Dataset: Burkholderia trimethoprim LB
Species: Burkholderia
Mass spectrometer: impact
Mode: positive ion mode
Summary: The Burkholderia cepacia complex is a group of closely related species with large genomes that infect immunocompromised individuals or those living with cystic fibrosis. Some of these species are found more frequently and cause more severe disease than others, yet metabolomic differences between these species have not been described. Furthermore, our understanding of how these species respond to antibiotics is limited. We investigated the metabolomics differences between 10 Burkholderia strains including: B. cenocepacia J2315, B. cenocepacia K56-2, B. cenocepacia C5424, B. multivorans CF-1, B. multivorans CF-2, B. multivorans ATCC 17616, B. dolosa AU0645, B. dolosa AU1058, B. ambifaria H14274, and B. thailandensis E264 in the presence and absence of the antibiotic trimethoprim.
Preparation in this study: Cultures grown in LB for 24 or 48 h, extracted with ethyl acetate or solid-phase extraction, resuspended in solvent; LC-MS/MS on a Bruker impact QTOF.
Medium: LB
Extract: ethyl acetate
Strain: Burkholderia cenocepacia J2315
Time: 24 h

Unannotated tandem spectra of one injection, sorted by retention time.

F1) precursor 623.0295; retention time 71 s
  331.9550 | 219
  393.9717 | 364
  413.9764 | 208
  415.9733 | 182
  455.9890 | 303
  475.9937 | 324
  477.9893 | 421
  540.0053 | 707
  558.0184 | 248
  623.0311 | 1000

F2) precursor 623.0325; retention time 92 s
  331.9550 | 279
  393.9720 | 433
  413.9785 | 278
  415.9732 | 196
  455.9871 | 342
  475.9943 | 342
  477.9902 | 491
  540.0081 | 909
  558.0165 | 336
  623.0316 | 1000

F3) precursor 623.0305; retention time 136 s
  331.9550 | 245
  393.9706 | 458
  413.9759 | 244
  415.9733 | 248
  455.9872 | 263
  475.9940 | 375
  477.9908 | 438
  540.0063 | 860
  558.0145 | 281
  623.0319 | 1000

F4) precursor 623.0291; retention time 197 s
  331.9554 | 247
  393.9711 | 443
  413.9781 | 257
  415.9742 | 182
  455.9876 | 246
  475.9926 | 300
  477.9899 | 545
  540.0057 | 935
  558.0157 | 367
  623.0315 | 1000

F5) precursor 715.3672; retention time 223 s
  249.0918 | 52
  295.0970 | 1000
  296.1008 | 132
  313.1082 | 888
  314.1117 | 124
  331.1188 | 356
  505.2331 | 618
  506.2369 | 191
  523.2437 | 172
  524.2455 | 53

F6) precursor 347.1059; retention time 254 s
  139.0835 | 144
  171.0301 | 55
  199.0252 | 473
  211.9962 | 276
  213.0030 | 59
  227.0202 | 249
  245.9841 | 161
  261.0076 | 899
  262.0097 | 100
  347.1071 | 1000

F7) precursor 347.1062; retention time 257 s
  139.0847 | 120
  199.0250 | 165
  211.9967 | 133
  213.0017 | 29
  214.0114 | 36
  227.0203 | 102
  245.9840 | 75
  261.0080 | 451
  262.0129 | 37
  347.1075 | 1000

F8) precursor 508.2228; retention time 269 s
  264.1031 | 331
  267.1112 | 1000
  268.1166 | 31
  283.0775 | 22
  386.1658 | 22

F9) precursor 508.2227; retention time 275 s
  264.1031 | 363
  265.1033 | 23
  267.1108 | 1000
  268.1147 | 36
  386.1626 | 29

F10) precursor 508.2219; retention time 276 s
  245.1297 | 21
  264.1034 | 356
  265.1047 | 23
  267.1110 | 1000
  268.1139 | 40
  283.0775 | 21
  386.1625 | 27

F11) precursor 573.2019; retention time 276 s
  283.0764 | 781
  284.0786 | 116
  301.0871 | 668
  302.0889 | 94
  319.0981 | 271
  329.0817 | 1000
  330.0849 | 140
  347.0930 | 386
  348.0940 | 64
  527.1951 | 86

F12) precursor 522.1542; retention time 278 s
  199.0255 | 122
  211.9977 | 45
  227.0202 | 131
  245.9846 | 39
  261.0082 | 1000
  262.0105 | 127
  263.0043 | 72
  278.0339 | 24

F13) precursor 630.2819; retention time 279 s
  245.1290 | 25
  264.1025 | 1000
  265.1046 | 81
  266.0979 | 26
  386.1623 | 267
  386.6644 | 130
  387.1649 | 41
  508.2231 | 25

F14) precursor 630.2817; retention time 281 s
  264.1027 | 1000
  265.1056 | 70
  266.0982 | 22
  347.1057 | 31
  386.1631 | 297
  386.6642 | 118
  387.1663 | 49
  508.2223 | 26

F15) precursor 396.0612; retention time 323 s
  136.0619 | 1000
  137.0653 | 89
  199.0255 | 388
  211.9964 | 245
  213.0042 | 79
  227.0205 | 254
  245.9847 | 220
  261.0080 | 901
  262.0102 | 133
  263.0049 | 82

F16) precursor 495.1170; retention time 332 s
  110.0701 | 52
  199.0245 | 233
  211.9961 | 120
  227.0201 | 158
  235.1195 | 1000
  236.1216 | 81
  245.9845 | 105
  261.0074 | 334
  262.0103 | 64
  495.1170 | 260

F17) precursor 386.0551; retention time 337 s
  108.0440 | 179
  126.0548 | 384
  199.0251 | 301
  211.9965 | 268
  214.0110 | 53
  227.0207 | 205
  245.9845 | 196
  261.0080 | 1000
  262.0099 | 113
  263.0042 | 100

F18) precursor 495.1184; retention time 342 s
  110.0710 | 70
  199.0252 | 196
  211.9964 | 87
  213.0033 | 38
  227.0198 | 152
  235.1194 | 1000
  236.1227 | 123
  245.9838 | 82
  261.0078 | 263
  495.1186 | 73

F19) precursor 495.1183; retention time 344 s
  110.0714 | 81
  199.0256 | 194
  211.9978 | 74
  213.0037 | 36
  227.0201 | 149
  235.1196 | 1000
  236.1232 | 102
  245.9842 | 79
  261.0086 | 268
  495.1170 | 86

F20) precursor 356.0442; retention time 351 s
  96.0436 | 137
  199.0246 | 488
  211.9967 | 416
  213.0022 | 105
  214.0105 | 77
  227.0205 | 303
  245.9836 | 268
  261.0081 | 1000
  262.0110 | 112
  263.0047 | 106

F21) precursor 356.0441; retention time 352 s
  96.0442 | 149
  199.0249 | 452
  211.9964 | 333
  213.0027 | 91
  214.0120 | 68
  227.0194 | 243
  245.9842 | 216
  261.0074 | 1000
  262.0105 | 109
  263.0040 | 91

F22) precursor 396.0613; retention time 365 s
  136.0620 | 1000
  137.0640 | 58
  199.0254 | 201
  211.9968 | 129
  213.0030 | 39
  227.0204 | 131
  245.9842 | 84
  261.0082 | 376
  262.0111 | 45
  263.0042 | 31

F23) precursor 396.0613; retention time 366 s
  136.0618 | 1000
  137.0643 | 54
  199.0250 | 212
  211.9966 | 125
  213.0019 | 38
  227.0201 | 127
  245.9842 | 95
  261.0079 | 360
  262.0103 | 41
  263.0054 | 33

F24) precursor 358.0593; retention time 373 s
  171.0305 | 77
  199.0254 | 417
  200.0292 | 59
  211.9977 | 247
  213.0019 | 100
  227.0197 | 205
  245.9853 | 225
  261.0080 | 1000
  262.0112 | 128
  263.0057 | 103

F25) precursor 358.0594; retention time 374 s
  171.0306 | 59
  199.0245 | 444
  211.9960 | 355
  213.0019 | 100
  214.0108 | 84
  227.0201 | 219
  245.9837 | 189
  261.0078 | 1000
  262.0099 | 141
  263.0038 | 92

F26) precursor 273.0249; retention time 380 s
  189.0550 | 582
  211.0127 | 188
  221.0274 | 245
  222.0354 | 245
  223.0130 | 412
  240.9686 | 137
  255.0153 | 1000
  255.9930 | 295
  256.0189 | 177
  273.0254 | 161

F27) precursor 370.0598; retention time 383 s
  110.0597 | 602
  171.0300 | 76
  199.0251 | 487
  211.9966 | 326
  213.0030 | 99
  227.0198 | 291
  245.9845 | 204
  261.0078 | 1000
  262.0113 | 111
  263.0036 | 83

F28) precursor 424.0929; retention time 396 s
  164.0932 | 1000
  165.0964 | 62
  199.0246 | 126
  211.9959 | 63
  213.0035 | 29
  227.0195 | 76
  245.9844 | 40
  261.0074 | 164
  262.0103 | 22
  424.0934 | 74

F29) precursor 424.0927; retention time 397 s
  164.0932 | 1000
  165.0964 | 69
  199.0255 | 132
  211.9964 | 64
  227.0201 | 75
  245.9831 | 51
  261.0074 | 196
  262.0091 | 26
  263.0041 | 27
  424.0930 | 66

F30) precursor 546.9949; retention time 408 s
  184.9959 | 45
  231.9928 | 304
  274.0037 | 1000
  275.0054 | 125
  275.9997 | 119

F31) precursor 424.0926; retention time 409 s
  164.0933 | 1000
  165.0961 | 78
  199.0253 | 134
  211.9963 | 78
  213.0028 | 25
  227.0198 | 79
  245.9843 | 56
  261.0078 | 176
  262.0101 | 21
  424.0927 | 51

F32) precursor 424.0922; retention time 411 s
  164.0933 | 1000
  165.0959 | 78
  199.0250 | 138
  211.9964 | 87
  213.0026 | 23
  227.0199 | 90
  245.9844 | 64
  261.0077 | 169
  262.0115 | 25
  424.0932 | 59

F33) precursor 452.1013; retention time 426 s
  192.1028 | 1000
  193.1066 | 76
  199.0250 | 657
  211.9967 | 287
  213.0038 | 117
  214.0117 | 72
  227.0205 | 444
  245.9843 | 233
  261.0080 | 471
  452.1012 | 623

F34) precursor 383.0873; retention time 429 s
  168.0240 | 38
  169.0765 | 1000
  170.0800 | 127
  181.0324 | 94
  215.0199 | 213
  261.0060 | 33
  383.0862 | 67

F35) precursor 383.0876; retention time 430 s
  139.0214 | 23
  167.0168 | 42
  168.0229 | 26
  169.0764 | 1000
  170.0796 | 140
  181.0317 | 109
  182.0379 | 21
  215.0199 | 210
  383.0903 | 97

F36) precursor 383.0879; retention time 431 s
  123.0434 | 26
  139.0226 | 29
  167.0161 | 37
  168.0240 | 33
  169.0764 | 1000
  170.0803 | 115
  181.0325 | 144
  182.0387 | 30
  215.0208 | 199
  383.0887 | 53

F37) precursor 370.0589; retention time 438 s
  171.0302 | 67
  199.0251 | 355
  211.9970 | 250
  213.0038 | 70
  214.0105 | 67
  227.0196 | 212
  245.9838 | 173
  261.0077 | 1000
  262.0106 | 135
  263.0051 | 116

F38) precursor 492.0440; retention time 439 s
  181.0325 | 141
  199.0256 | 239
  211.9978 | 100
  215.0202 | 370
  227.0203 | 191
  245.9847 | 72
  261.0079 | 1000
  262.0103 | 109
  263.0039 | 128
  492.0458 | 74

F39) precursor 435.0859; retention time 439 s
  118.0653 | 98
  157.0755 | 79
  175.0873 | 406
  199.0253 | 428
  211.9969 | 248
  227.0208 | 252
  245.9846 | 177
  261.0083 | 1000
  262.0102 | 109
  435.0868 | 79

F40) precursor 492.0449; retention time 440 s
  181.0320 | 180
  199.0249 | 285
  211.9966 | 136
  213.0037 | 54
  215.0200 | 372
  227.0204 | 281
  245.9849 | 103
  261.0078 | 1000
  262.0107 | 130
  263.0040 | 93

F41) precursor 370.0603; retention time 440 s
  171.0295 | 45
  199.0245 | 354
  211.9966 | 278
  213.0031 | 87
  214.0107 | 60
  227.0199 | 246
  245.9852 | 151
  261.0081 | 1000
  262.0098 | 116
  263.0041 | 92

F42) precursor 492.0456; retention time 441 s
  181.0320 | 174
  199.0250 | 342
  211.9964 | 129
  215.0201 | 401
  227.0195 | 241
  245.9844 | 111
  261.0075 | 1000
  262.0109 | 103
  263.0029 | 93
  492.0449 | 65

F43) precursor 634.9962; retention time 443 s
  328.9949 | 1000
  329.9976 | 142
  330.9915 | 135
  347.0063 | 30

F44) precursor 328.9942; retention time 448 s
  281.9979 | 37
  328.9951 | 1000

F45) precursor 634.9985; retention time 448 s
  328.9950 | 1000
  329.9980 | 130
  330.9914 | 108
  347.0062 | 31

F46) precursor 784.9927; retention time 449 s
  261.0075 | 1000
  262.0107 | 143
  263.0059 | 113
  289.0027 | 462
  478.9883 | 548
  479.4911 | 246
  479.9868 | 289
  480.4900 | 133
  631.9934 | 255
  632.9923 | 219

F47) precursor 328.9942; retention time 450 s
  116.0711 | 47
  328.9961 | 1000

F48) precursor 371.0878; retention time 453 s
  178.0327 | 134
  192.0485 | 156
  193.0560 | 223
  199.0257 | 147
  211.9971 | 102
  238.0356 | 90
  240.0512 | 255
  261.0078 | 347
  323.0851 | 145
  371.0892 | 1000

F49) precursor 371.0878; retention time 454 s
  146.0602 | 97
  192.0479 | 179
  193.0553 | 256
  199.0250 | 101
  227.0200 | 85
  238.0351 | 80
  240.0518 | 224
  261.0078 | 246
  323.0858 | 144
  371.0884 | 1000

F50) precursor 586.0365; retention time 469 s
  245.0383 | 92
  262.0399 | 83
  265.0105 | 176
  277.0092 | 164
  280.0333 | 565
  281.0341 | 63
  292.0330 | 1000
  293.0358 | 142
  294.0296 | 82
  310.0431 | 277

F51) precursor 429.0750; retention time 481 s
  169.0768 | 1000
  170.0795 | 107
  199.0267 | 374
  211.9973 | 209
  214.0111 | 59
  227.0200 | 207
  245.9860 | 135
  261.0083 | 520
  262.0108 | 60
  429.0757 | 235

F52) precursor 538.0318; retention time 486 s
  199.0252 | 376
  211.9966 | 124
  213.0042 | 38
  227.0206 | 339
  245.9847 | 130
  261.0082 | 1000
  262.0107 | 115
  263.0056 | 84
  278.0364 | 41
  538.0343 | 133

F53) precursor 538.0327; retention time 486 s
  199.0250 | 407
  211.9969 | 168
  213.0039 | 66
  214.0114 | 49
  227.0201 | 342
  245.9846 | 118
  261.0081 | 1000
  262.0105 | 102
  263.0053 | 98
  538.0327 | 126

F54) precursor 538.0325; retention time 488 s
  199.0251 | 418
  211.9964 | 179
  213.0022 | 66
  214.0128 | 54
  227.0202 | 371
  245.9846 | 160
  261.0081 | 1000
  262.0107 | 107
  263.0044 | 115
  538.0345 | 121

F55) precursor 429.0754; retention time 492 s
  169.0763 | 1000
  170.0798 | 99
  199.0250 | 425
  211.9965 | 238
  213.0028 | 73
  227.0200 | 271
  245.9840 | 186
  261.0076 | 572
  262.0109 | 68
  429.0761 | 240

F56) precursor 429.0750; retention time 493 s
  169.0764 | 1000
  170.0797 | 107
  199.0251 | 424
  211.9967 | 233
  213.0036 | 76
  227.0202 | 278
  245.9845 | 177
  261.0078 | 620
  262.0113 | 67
  429.0761 | 249

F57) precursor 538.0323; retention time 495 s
  199.0251 | 375
  211.9965 | 159
  213.0033 | 57
  214.0119 | 43
  227.0201 | 332
  245.9842 | 142
  261.0078 | 1000
  262.0111 | 109
  263.0043 | 85
  538.0331 | 118

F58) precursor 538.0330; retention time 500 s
  199.0252 | 306
  211.9967 | 128
  213.0026 | 45
  227.0205 | 283
  245.9843 | 127
  261.0083 | 1000
  262.0114 | 114
  263.0032 | 106
  278.0320 | 43
  538.0312 | 126

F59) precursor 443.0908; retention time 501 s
  183.0920 | 1000
  184.0961 | 105
  199.0256 | 317
  211.9971 | 229
  213.0029 | 77
  227.0202 | 283
  245.9846 | 161
  261.0075 | 718
  262.0100 | 82
  443.0917 | 130

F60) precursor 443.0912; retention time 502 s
  183.0925 | 1000
  184.0953 | 104
  199.0248 | 290
  211.9961 | 241
  227.0201 | 216
  245.9845 | 134
  261.0079 | 739
  262.0131 | 97
  263.0051 | 72
  443.0915 | 137

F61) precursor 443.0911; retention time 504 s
  183.0921 | 1000
  184.0957 | 139
  199.0254 | 393
  211.9963 | 193
  213.0028 | 65
  227.0210 | 269
  245.9844 | 156
  261.0073 | 585
  263.0020 | 59
  443.0895 | 126

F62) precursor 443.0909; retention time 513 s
  183.0919 | 1000
  184.0953 | 108
  199.0248 | 423
  211.9963 | 236
  213.0028 | 72
  227.0200 | 282
  245.9841 | 178
  261.0076 | 660
  262.0106 | 73
  443.0916 | 122

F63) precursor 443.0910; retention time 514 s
  183.0920 | 1000
  184.0951 | 126
  199.0250 | 431
  211.9965 | 233
  213.0029 | 74
  227.0198 | 292
  245.9842 | 181
  261.0077 | 678
  262.0105 | 70
  443.0912 | 127

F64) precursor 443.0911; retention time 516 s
  183.0918 | 1000
  184.0949 | 111
  199.0248 | 372
  211.9964 | 252
  213.0018 | 72
  227.0196 | 244
  245.9842 | 155
  261.0075 | 725
  262.0107 | 77
  443.0912 | 133

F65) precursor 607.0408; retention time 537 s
  282.9902 | 612
  283.9940 | 69
  284.9868 | 58
  315.0158 | 1000
  316.0186 | 116
  317.0122 | 90
  333.0263 | 25

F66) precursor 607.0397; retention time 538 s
  282.9896 | 581
  283.9919 | 70
  284.9861 | 56
  315.0156 | 1000
  316.0184 | 130
  317.0120 | 99
  333.0266 | 27

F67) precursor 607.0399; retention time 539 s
  282.9893 | 536
  283.9921 | 65
  284.9867 | 57
  315.0157 | 1000
  316.0186 | 134
  317.0121 | 96
  333.0265 | 25

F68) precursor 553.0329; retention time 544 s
  105.0697 | 45
  199.0247 | 213
  211.9967 | 87
  213.0032 | 38
  227.0202 | 208
  245.9843 | 109
  261.0078 | 1000
  262.0102 | 110
  263.0049 | 97
  406.1516 | 38

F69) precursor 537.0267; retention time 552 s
  240.0151 | 1000
  241.0184 | 82
  242.0121 | 72
  254.0305 | 135
  264.0153 | 90
  280.0332 | 137
  282.0261 | 98
  495.0160 | 487
  496.0188 | 93
  537.0254 | 194

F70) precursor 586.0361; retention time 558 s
  245.0378 | 53
  265.0089 | 113
  277.0068 | 186
  280.0329 | 577
  281.0350 | 86
  292.0330 | 1000
  293.0361 | 130
  310.0438 | 87

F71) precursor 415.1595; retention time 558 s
  154.1591 | 361
  171.0286 | 107
  199.0248 | 672
  211.9967 | 373
  213.0021 | 146
  227.0215 | 528
  245.9846 | 301
  261.0082 | 1000
  262.0127 | 156
  415.1619 | 242

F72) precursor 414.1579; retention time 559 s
  154.1591 | 358
  199.0249 | 768
  211.9973 | 348
  213.0029 | 128
  214.0115 | 89
  227.0197 | 543
  245.9853 | 323
  261.0078 | 1000
  262.0106 | 124
  414.1593 | 836

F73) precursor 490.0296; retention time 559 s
  199.0252 | 524
  211.9966 | 231
  213.0022 | 86
  215.0073 | 85
  227.0206 | 359
  230.0307 | 1000
  231.0334 | 99
  245.9850 | 199
  261.0075 | 631
  490.0299 | 455

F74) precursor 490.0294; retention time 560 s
  199.0252 | 441
  211.9970 | 259
  215.0070 | 92
  227.0197 | 351
  230.0308 | 1000
  231.0334 | 96
  245.9846 | 188
  261.0083 | 523
  262.0107 | 92
  490.0304 | 500

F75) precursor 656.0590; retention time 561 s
  136.0615 | 546
  199.0247 | 178
  211.9976 | 59
  227.0202 | 229
  245.9845 | 52
  261.0081 | 1000
  262.0119 | 120
  263.0024 | 79
  396.0616 | 315
  656.0615 | 250

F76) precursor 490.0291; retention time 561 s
  199.0251 | 478
  211.9968 | 248
  215.0092 | 87
  227.0199 | 346
  230.0311 | 1000
  231.0343 | 96
  245.9848 | 193
  261.0079 | 559
  262.0117 | 72
  490.0309 | 522

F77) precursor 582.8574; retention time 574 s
  376.2609 | 62
  395.2336 | 1000
  395.7351 | 450
  396.2354 | 121
  404.2396 | 471
  404.7414 | 246
  405.2451 | 63
  582.8585 | 615

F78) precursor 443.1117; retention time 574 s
  167.1192 | 86
  195.1137 | 340
  199.0257 | 355
  211.9969 | 182
  213.0033 | 67
  227.0208 | 195
  245.9855 | 119
  261.0078 | 1000
  262.0116 | 104
  263.0052 | 74

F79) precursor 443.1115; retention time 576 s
  167.1186 | 96
  195.1136 | 328
  199.0252 | 321
  211.9968 | 174
  213.0025 | 48
  227.0206 | 232
  245.9851 | 131
  261.0080 | 1000
  262.0133 | 84
  263.0035 | 81

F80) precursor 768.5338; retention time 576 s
  261.0079 | 22
  376.2603 | 495
  377.2634 | 112
  393.2862 | 172
  394.2879 | 51
  398.2421 | 1000

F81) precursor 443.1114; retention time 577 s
  167.1176 | 73
  195.1133 | 366
  199.0254 | 338
  211.9962 | 189
  213.0025 | 54
  227.0198 | 209
  245.9845 | 150
  261.0080 | 1000
  262.0107 | 100
  263.0057 | 68

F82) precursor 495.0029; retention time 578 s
  215.0191 | 31
  237.0020 | 109
  280.9920 | 1000
  281.9945 | 145
  282.9881 | 63
  495.0033 | 758

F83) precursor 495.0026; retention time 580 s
  237.0023 | 80
  280.9923 | 1000
  281.9950 | 116
  282.9876 | 47
  495.0035 | 774

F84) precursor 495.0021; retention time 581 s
  237.0014 | 80
  280.9923 | 1000
  281.9952 | 82
  282.9912 | 49
  495.0042 | 678

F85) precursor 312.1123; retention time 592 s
  140.0494 | 53
  167.0613 | 1000
  168.0647 | 97
  185.0711 | 262
  312.1140 | 488

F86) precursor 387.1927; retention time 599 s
  83.0484 | 98
  101.0594 | 43
  147.1160 | 62
  175.0162 | 1000
  176.0198 | 42
  231.0774 | 51
  275.0679 | 83
  331.1314 | 788
  332.1344 | 95
  387.1939 | 548

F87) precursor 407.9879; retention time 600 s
  106.9981 | 1000
  222.0052 | 167
  255.9927 | 407
  282.0071 | 188
  299.9648 | 248
  301.9980 | 198
  313.9814 | 232
  314.9880 | 138
  359.9855 | 516
  360.9908 | 371

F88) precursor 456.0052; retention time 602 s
  374.0169 | 66
  375.9769 | 55
  376.0315 | 57
  392.9801 | 52
  393.9861 | 86
  408.0014 | 92
  410.0002 | 56
  425.9584 | 98
  454.1803 | 49
  456.0060 | 1000

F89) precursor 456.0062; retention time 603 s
  273.9250 | 57
  361.9974 | 71
  363.0059 | 74
  374.0161 | 47
  393.9885 | 88
  408.0046 | 64
  410.0009 | 132
  425.9602 | 72
  437.9972 | 61
  456.0068 | 1000

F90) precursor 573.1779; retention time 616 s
  91.0536 | 300
  119.0851 | 1000
  120.0873 | 85
  243.9923 | 150
  261.0031 | 86
  312.1348 | 61
  377.0563 | 159
  455.1014 | 115
  495.1321 | 91
  573.1810 | 486

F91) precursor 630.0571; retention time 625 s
  199.0256 | 227
  211.9971 | 72
  213.0038 | 33
  227.0206 | 242
  245.9844 | 78
  261.0080 | 1000
  262.0114 | 126
  263.0042 | 96
  370.0598 | 136
  630.0583 | 80

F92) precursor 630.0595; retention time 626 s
  199.0253 | 209
  211.9969 | 60
  227.0204 | 272
  228.0226 | 39
  245.9857 | 79
  261.0078 | 1000
  262.0101 | 108
  263.0049 | 95
  370.0603 | 110
  630.0563 | 72

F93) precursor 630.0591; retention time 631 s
  199.0249 | 177
  211.9968 | 53
  213.0038 | 25
  227.0204 | 206
  245.9845 | 58
  261.0078 | 1000
  262.0106 | 125
  263.0040 | 91
  370.0605 | 130
  630.0610 | 23

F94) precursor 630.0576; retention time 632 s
  199.0252 | 175
  211.9965 | 57
  213.0041 | 28
  227.0200 | 193
  245.9845 | 59
  261.0077 | 1000
  262.0106 | 121
  263.0041 | 88
  370.0604 | 130
  630.0602 | 26

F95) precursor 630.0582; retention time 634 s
  199.0246 | 172
  211.9961 | 55
  213.0031 | 27
  227.0195 | 185
  245.9838 | 57
  261.0074 | 1000
  262.0102 | 120
  263.0036 | 93
  370.0598 | 127
  630.0585 | 30

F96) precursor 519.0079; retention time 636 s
  199.0247 | 269
  211.9962 | 118
  227.0201 | 216
  245.9833 | 114
  261.0078 | 1000
  262.0101 | 137
  263.0034 | 88
  331.0117 | 45
  409.9761 | 88
  471.0048 | 97

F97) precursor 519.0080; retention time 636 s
  199.0250 | 272
  211.9971 | 81
  227.0195 | 244
  245.9845 | 86
  261.0080 | 1000
  262.0103 | 107
  263.0033 | 110
  378.0048 | 36
  409.9765 | 76
  471.0061 | 124

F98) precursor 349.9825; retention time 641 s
  106.9982 | 474
  228.9689 | 104
  243.9927 | 1000
  244.9950 | 84
  245.9890 | 96
  287.9644 | 404
  301.9802 | 135
  302.9876 | 691
  303.9911 | 87
  304.9863 | 98

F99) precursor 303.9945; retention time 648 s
  210.0042 | 79
  211.0126 | 132
  223.0126 | 214
  240.9696 | 78
  241.9770 | 375
  243.9931 | 105
  255.9927 | 107
  257.0007 | 432
  258.0023 | 69
  303.9955 | 1000

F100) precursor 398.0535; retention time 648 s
  171.0303 | 45
  199.0249 | 329
  211.9966 | 210
  213.0033 | 70
  214.0118 | 48
  227.0199 | 223
  245.9845 | 149
  261.0077 | 1000
  262.0103 | 111
  263.0034 | 82

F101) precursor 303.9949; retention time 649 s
  207.9887 | 67
  208.9971 | 70
  210.0046 | 83
  211.0121 | 127
  223.0124 | 223
  240.9691 | 70
  241.9767 | 386
  255.9930 | 79
  257.0003 | 434
  303.9956 | 1000

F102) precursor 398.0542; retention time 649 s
  171.0300 | 43
  199.0249 | 327
  211.9965 | 216
  213.0026 | 66
  214.0117 | 42
  227.0200 | 221
  245.9841 | 155
  261.0078 | 1000
  262.0106 | 128
  263.0042 | 84

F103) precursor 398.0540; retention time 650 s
  171.0297 | 41
  199.0248 | 318
  211.9963 | 188
  213.0029 | 62
  214.0116 | 39
  227.0198 | 205
  245.9842 | 142
  261.0074 | 1000
  262.0101 | 119
  263.0035 | 78

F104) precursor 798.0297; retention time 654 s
  199.0251 | 84
  211.9999 | 27
  227.0212 | 134
  245.9851 | 41
  261.0083 | 1000
  262.0106 | 133
  263.0041 | 117
  798.0330 | 260

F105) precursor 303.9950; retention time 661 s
  181.0014 | 73
  207.9892 | 117
  208.9966 | 173
  210.0024 | 87
  240.9685 | 321
  241.9769 | 540
  255.9928 | 291
  257.0005 | 728
  258.0027 | 94
  303.9956 | 1000

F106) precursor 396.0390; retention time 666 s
  170.0230 | 58
  200.9513 | 54
  203.0025 | 257
  215.9730 | 100
  230.9973 | 1000
  232.0004 | 119
  232.9935 | 107
  243.9700 | 57
  258.9926 | 144

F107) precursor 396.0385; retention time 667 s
  154.9994 | 49
  170.0224 | 58
  200.9517 | 64
  203.0024 | 293
  215.9739 | 97
  230.9972 | 1000
  232.0003 | 138
  232.9943 | 116
  243.9691 | 51
  258.9930 | 158

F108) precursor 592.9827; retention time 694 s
  269.0028 | 119
  287.9659 | 70
  296.9971 | 165
  297.9973 | 38
  302.9881 | 887
  303.9918 | 116
  304.9845 | 112
  315.0056 | 1000
  316.0087 | 138
  317.0026 | 94

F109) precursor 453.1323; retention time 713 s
  164.1075 | 171
  193.1339 | 1000
  194.1374 | 136
  199.0249 | 292
  211.9966 | 190
  227.0202 | 192
  245.9849 | 93
  261.0077 | 984
  262.0093 | 105
  263.0058 | 85

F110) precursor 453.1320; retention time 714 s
  164.1066 | 203
  193.1342 | 1000
  194.1367 | 103
  199.0248 | 300
  211.9974 | 156
  227.0210 | 193
  245.9860 | 113
  261.0079 | 954
  262.0085 | 100
  263.0023 | 87

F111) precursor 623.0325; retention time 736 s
  331.9548 | 253
  351.9626 | 265
  393.9716 | 453
  413.9789 | 305
  455.9917 | 277
  475.9946 | 298
  477.9912 | 320
  540.0079 | 917
  558.0168 | 312
  623.0324 | 1000

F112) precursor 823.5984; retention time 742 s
  90.0544 | 282
  263.2368 | 78
  281.2482 | 37
  323.2593 | 41
  352.2863 | 105
  370.2951 | 88
  394.2959 | 158
  395.2988 | 40
  412.3057 | 1000
  413.3093 | 233

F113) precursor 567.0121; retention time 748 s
  199.0246 | 268
  211.9978 | 82
  213.0045 | 36
  227.0204 | 227
  245.9841 | 84
  261.0081 | 1000
  262.0095 | 113
  263.0049 | 131

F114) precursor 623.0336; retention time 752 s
  289.9435 | 173
  331.9553 | 335
  393.9711 | 333
  413.9786 | 326
  455.9906 | 301
  475.9969 | 267
  477.9921 | 390
  540.0079 | 803
  558.0176 | 248
  623.0337 | 1000

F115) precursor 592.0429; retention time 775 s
  199.0246 | 230
  200.0283 | 30
  211.9963 | 97
  213.0021 | 38
  227.0202 | 249
  245.9838 | 89
  261.0074 | 1000
  262.0104 | 122
  263.0040 | 89
  332.0451 | 43

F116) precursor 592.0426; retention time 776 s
  199.0251 | 255
  211.9967 | 107
  213.0029 | 37
  214.0117 | 34
  227.0201 | 243
  245.9852 | 90
  261.0078 | 1000
  262.0107 | 124
  263.0041 | 101
  332.0450 | 36

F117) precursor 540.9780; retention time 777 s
  199.0256 | 304
  211.9977 | 100
  227.0206 | 203
  245.9848 | 84
  261.0083 | 1000
  262.0121 | 125
  263.0061 | 116
  331.2237 | 46

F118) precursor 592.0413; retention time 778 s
  199.0249 | 269
  211.9964 | 103
  213.0025 | 36
  214.0112 | 28
  227.0195 | 242
  245.9847 | 109
  261.0076 | 1000
  262.0117 | 118
  263.0048 | 86
  332.0439 | 33
